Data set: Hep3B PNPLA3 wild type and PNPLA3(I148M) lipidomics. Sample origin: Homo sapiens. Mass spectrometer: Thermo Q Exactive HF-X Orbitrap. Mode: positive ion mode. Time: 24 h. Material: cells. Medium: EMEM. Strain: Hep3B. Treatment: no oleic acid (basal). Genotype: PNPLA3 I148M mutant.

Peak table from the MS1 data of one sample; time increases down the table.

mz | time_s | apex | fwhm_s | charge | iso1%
665.5981 | 1256 | 4.0e6 | 59 | - | -
1801.6160 | 1256 | 3.4e6 | 10 | 1 | 136
898.6391 | 1256 | 3.0e6 | 4 | - | -
883.0938 | 1256 | 2.8e6 | 5 | - | -
923.7452 | 1256 | 2.4e6 | 4 | - | -
891.7169 | 1256 | 2.3e6 | 4 | - | -
891.9228 | 1256 | 2.3e6 | 4 | - | -
666.6578 | 1256 | 2.1e6 | 58 | - | -
836.7695 | 1256 | 1.9e6 | 5 | - | -
899.6556 | 1256 | 1.8e6 | 4 | - | -
884.0861 | 1256 | 1.8e6 | 4 | - | -
1827.6309 | 1256 | 1.8e6 | 12 | 1 | 148
911.8065 | 1256 | 1.3e6 | 10 | - | -
910.7933 | 1256 | 1.1e6 | 9 | - | -
222.7002 | 1256 | 1.0e6 | 6 | - | -
313.1430 | 1256 | 1.0e6 | 18 | - | -
290.2687 | 1256 | 9.5e5 | 17 | - | -
408.3680 | 1256 | 6.8e5 | 5 | - | -
716.5515 | 1256 | 6.5e5 | 7 | - | -
911.7459 | 1257 | 6.0e6 | 5 | 1 | 43
1763.5998 | 1257 | 5.4e6 | 5 | 1 | 127
589.5190 | 1257 | 2.0e6 | 6 | - | -
1390.2213 | 1257 | 1.5e6 | 4 | - | -
713.6548 | 1257 | 1.1e6 | 10 | - | -
222.7061 | 1257 | 9.2e5 | 4 | - | -
1589.4146 | 1257 | 1.9e6 | 6 | 1 | 101
1051.9139 | 1257 | 8.6e5 | 14 | - | -
1563.4012 | 1258 | 5.8e6 | 5 | 1 | 84
857.4138 | 1258 | 3.2e6 | 6 | - | -
1416.2353 | 1258 | 3.2e6 | 6 | - | -
872.2841 | 1258 | 3.2e6 | 6 | - | -
873.3001 | 1258 | 2.1e6 | 5 | - | -
1415.2341 | 1258 | 2.1e6 | 4 | - | -
216.1962 | 1258 | 1.6e6 | 6 | - | -
719.6482 | 1258 | 1.6e6 | 20 | - | -
1744.5481 | 1258 | 1.2e6 | 4 | - | -
1568.3559 | 1258 | 1.2e6 | 9 | 1 | 101
216.4472 | 1258 | 8.7e5 | 5 | - | -
216.4526 | 1258 | 7.9e5 | 4 | - | -
563.5029 | 1259 | 5.9e6 | 5 | 1 | 42
1716.5192 | 1259 | 2.6e6 | 4 | 1 | 86
858.4042 | 1259 | 1.9e6 | 5 | - | -
683.6572 | 1259 | 1.9e6 | 22 | - | -
1854.6479 | 1259 | 1.3e6 | 10 | - | -
730.6592 | 1259 | 1.2e6 | 18 | - | -
639.5817 | 1259 | 9.8e5 | 20 | - | -
234.0970 | 1259 | 9.3e5 | 17 | - | -
330.2635 | 1259 | 5.6e5 | 7 | - | -
1537.3844 | 1260 | 1.9e6 | 12 | 1 | 111
1829.6374 | 1260 | 1.7e6 | 9 | - | -
338.3413 | 1260 | 9.9e5 | 17 | - | -
1692.5135 | 1260 | 8.3e5 | 4 | - | -
983.8114 | 1260 | 7.4e5 | 8 | - | -
209.6926 | 1260 | 7.0e5 | 5 | - | -
1659.5363 | 1261 | 4.9e6 | 4 | 1 | 120
683.6079 | 1261 | 4.6e6 | 27 | - | -
859.7148 | 1261 | 3.9e6 | 5 | 1 | 68
537.4872 | 1261 | 3.2e6 | 5 | 1 | 34
831.7271 | 1261 | 2.2e6 | 4 | - | -
845.9334 | 1261 | 1.8e6 | 4 | - | -
707.6052 | 1261 | 1.1e6 | 17 | - | -
732.5495 | 1261 | 1.0e6 | 15 | - | -
672.5254 | 1261 | 9.8e5 | 15 | - | -
846.9485 | 1261 | 9.8e5 | 4 | - | -
644.4937 | 1261 | 9.2e5 | 17 | - | -
688.5202 | 1261 | 8.4e5 | 10 | - | -
679.6336 | 1261 | 8.3e5 | 5 | - | -
546.2849 | 1261 | 6.7e5 | 7 | - | -
724.6044 | 1262 | 2.0e6 | 23 | 1 | 37
957.7900 | 1262 | 2.0e6 | 4 | 1 | 61
630.6176 | 1262 | 1.0e6 | 4 | - | -
723.5102 | 1262 | 7.2e5 | 8 | - | -
971.9414 | 1262 | 7.1e5 | 4 | - | -
1009.8894 | 1263 | 3.1e6 | 9 | - | -
1036.8895 | 1263 | 2.9e6 | 5 | 1 | 85
1001.7921 | 1263 | 2.5e6 | 5 | 1 | 75
726.6898 | 1263 | 9.4e5 | 20 | - | -
1022.9084 | 1263 | 8.9e5 | 5 | - | -
963.8391 | 1263 | 7.4e5 | 5 | - | -
537.5351 | 1263 | 7.3e5 | 15 | - | -
902.7641 | 1263 | 6.2e5 | 5 | - | -
285.2422 | 1263 | 5.8e5 | 5 | - | -
420.3183 | 1263 | 5.7e5 | 6 | - | -
682.5873 | 1263 | 5.2e5 | 6 | - | -
718.6446 | 1264 | 3.7e6 | 15 | - | -
1467.2660 | 1264 | 3.5e6 | 4 | - | -
1469.2705 | 1264 | 2.6e6 | 4 | - | -
747.6033 | 1264 | 2.1e6 | 4 | - | -
584.4726 | 1264 | 1.2e6 | 23 | - | -
204.0976 | 1264 | 7.6e5 | 13 | - | -
256.2632 | 1264 | 6.5e5 | 9 | - | -
815.6995 | 1264 | 5.6e5 | 6 | - | -
1032.8939 | 1265 | 5.5e6 | 9 | 1 | 77
1441.2485 | 1265 | 3.4e6 | 4 | 1 | 132
666.6009 | 1265 | 2.0e6 | 24 | - | -
1417.2478 | 1265 | 1.7e6 | 4 | - | -
664.4568 | 1265 | 1.4e6 | 20 | - | -
1058.9087 | 1265 | 1.3e6 | 4 | - | -
653.5495 | 1265 | 1.2e6 | 4 | - | -
721.5876 | 1265 | 1.1e6 | 8 | - | -
246.1009 | 1265 | 1.1e6 | 11 | - | -
468.3895 | 1265 | 7.3e5 | 4 | - | -
674.6188 | 1265 | 6.6e5 | 7 | - | -
399.2504 | 1265 | 6.3e5 | 4 | - | -
1010.8741 | 1265 | 4.1e6 | 5 | 1 | 69
975.7767 | 1265 | 4.0e6 | 4 | 1 | 57
994.8779 | 1265 | 3.5e6 | 4 | 1 | 85
963.9067 | 1265 | 1.8e6 | 26 | 1 | 69
692.6342 | 1265 | 1.5e6 | 4 | - | -
1892.6648 | 1265 | 1.4e6 | 3 | - | -
217.1044 | 1265 | 1.1e6 | 20 | - | -
760.5827 | 1265 | 1.0e6 | 18 | - | -
739.7025 | 1265 | 8.2e5 | 5 | - | -
571.4610 | 1265 | 6.8e5 | 6 | - | -
746.5638 | 1265 | 6.7e5 | 8 | - | -
986.8737 | 1266 | 6.1e6 | 4 | 1 | 83
951.7760 | 1266 | 4.5e6 | 4 | - | -
1867.6645 | 1266 | 3.0e6 | 5 | 1 | 141
972.8943 | 1266 | 2.5e6 | 4 | - | -
1629.4487 | 1266 | 1.4e6 | 4 | 1 | 149
512.4159 | 1266 | 1.1e6 | 8 | - | -
282.2788 | 1266 | 9.7e5 | 20 | - | -
1841.6489 | 1267 | 3.9e6 | 4 | 1 | 107
759.6720 | 1267 | 1.9e6 | 52 | - | -
663.6389 | 1267 | 1.2e6 | 22 | - | -
1604.4355 | 1267 | 7.1e5 | 5 | - | -
925.7637 | 1269 | 6.4e6 | 7 | 1 | 77
896.9330 | 1269 | 5.2e6 | 4 | - | -
946.8767 | 1269 | 5.2e6 | 4 | 1 | 64
912.8380 | 1269 | 5.1e6 | 6 | 1 | 62
905.7298 | 1269 | 5.0e6 | 4 | - | -
1797.5910 | 1269 | 5.0e6 | 4 | - | -
945.8610 | 1269 | 4.5e6 | 5 | - | -
897.9223 | 1269 | 3.6e6 | 4 | - | -
226.2037 | 1269 | 2.6e6 | 6 | - | -
904.3256 | 1269 | 1.8e6 | 3 | - | -
226.4548 | 1269 | 1.7e6 | 5 | - | -
1815.6307 | 1270 | 4.8e6 | 3 | 1 | 139
226.2104 | 1270 | 2.1e6 | 4 | - | -
226.4609 | 1270 | 1.4e6 | 5 | - | -
702.5348 | 1270 | 1.1e6 | 12 | - | -
1770.5811 | 1271 | 4.3e6 | 4 | 1 | 127
1790.6187 | 1271 | 4.0e6 | 4 | - | -
302.7902 | 1271 | 1.5e6 | 12 | - | -
861.7843 | 1271 | 1.4e6 | 5 | - | -
921.8652 | 1272 | 3.1e6 | 6 | - | -
219.9509 | 1272 | 2.1e6 | 5 | - | -
878.3294 | 1272 | 1.8e6 | 6 | - | -
899.7454 | 1273 | 6.4e6 | 7 | 1 | 64
1744.5474 | 1273 | 5.5e6 | 5 | 1 | 147
886.4906 | 1273 | 5.0e6 | 4 | 1 | 44
871.2431 | 1273 | 4.6e6 | 4 | - | -
214.4495 | 1273 | 4.2e6 | 4 | - | -
219.6998 | 1273 | 3.4e6 | 5 | - | -
219.7065 | 1273 | 3.1e6 | 6 | - | -
872.2359 | 1273 | 2.6e6 | 4 | - | -
640.6029 | 1273 | 3.0e6 | 9 | - | -
600.4679 | 1273 | 1.1e6 | 29 | - | -
1718.5400 | 1274 | 5.1e6 | 4 | 1 | 140
1475.3683 | 1274 | 4.0e6 | 5 | 1 | 112
213.4471 | 1274 | 1.9e6 | 4 | - | -
614.4839 | 1274 | 1.8e6 | 228 | - | -
556.4421 | 1274 | 1.2e6 | 39 | - | -
1692.5186 | 1275 | 4.4e6 | 4 | 1 | 135
214.4527 | 1275 | 3.2e6 | 4 | - | -
213.1962 | 1275 | 2.5e6 | 5 | - | -
213.2023 | 1275 | 2.4e6 | 5 | - | -
213.4529 | 1275 | 1.5e6 | 5 | - | -
1507.3429 | 1275 | 1.4e6 | 4 | - | -
873.7307 | 1276 | 6.2e6 | 5 | 1 | 65
860.1217 | 1276 | 4.4e6 | 5 | - | -
607.5657 | 1276 | 3.0e6 | 4 | - | -
861.1438 | 1276 | 2.4e6 | 4 | - | -
628.4995 | 1276 | 9.5e5 | 37 | - | -
1315.2032 | 1277 | 6.1e6 | 7 | 1 | 94
995.8817 | 1277 | 2.6e6 | 7 | - | -
1449.3547 | 1277 | 2.5e6 | 3 | - | -
671.5742 | 1277 | 2.5e6 | 5 | 1 | 40
1527.4002 | 1277 | 2.4e6 | 7 | 1 | 120
1807.6932 | 1278 | 6.4e6 | 4 | 1 | 134
1237.1558 | 1278 | 5.5e6 | 5 | 1 | 84
614.5870 | 1278 | 3.2e6 | 4 | 1 | 43
1859.7254 | 1278 | 2.6e6 | 5 | 1 | 164
1833.7104 | 1278 | 2.0e6 | 5 | - | -
259.2419 | 1278 | 1.7e6 | 4 | - | -
916.8330 | 1278 | 1.5e6 | 5 | - | -
641.6051 | 1278 | 1.4e6 | 6 | - | -
233.2263 | 1278 | 1.3e6 | 4 | - | -
247.2419 | 1278 | 1.2e6 | 4 | - | -
1911.7549 | 1278 | 1.1e6 | 5 | 1 | 137
219.2106 | 1278 | 8.3e5 | 4 | - | -
313.2889 | 1278 | 6.9e5 | 4 | - | -
701.5821 | 1278 | 5.3e5 | 4 | - | -
243.2108 | 1279 | 2.7e6 | 4 | - | -
1885.7402 | 1279 | 2.5e6 | 4 | 1 | 135
257.2263 | 1279 | 1.8e6 | 4 | - | -
287.2731 | 1279 | 1.6e6 | 6 | - | -
229.1950 | 1279 | 1.3e6 | 4 | - | -
540.4471 | 1279 | 1.2e6 | 10 | - | -
203.1793 | 1279 | 1.2e6 | 4 | - | -
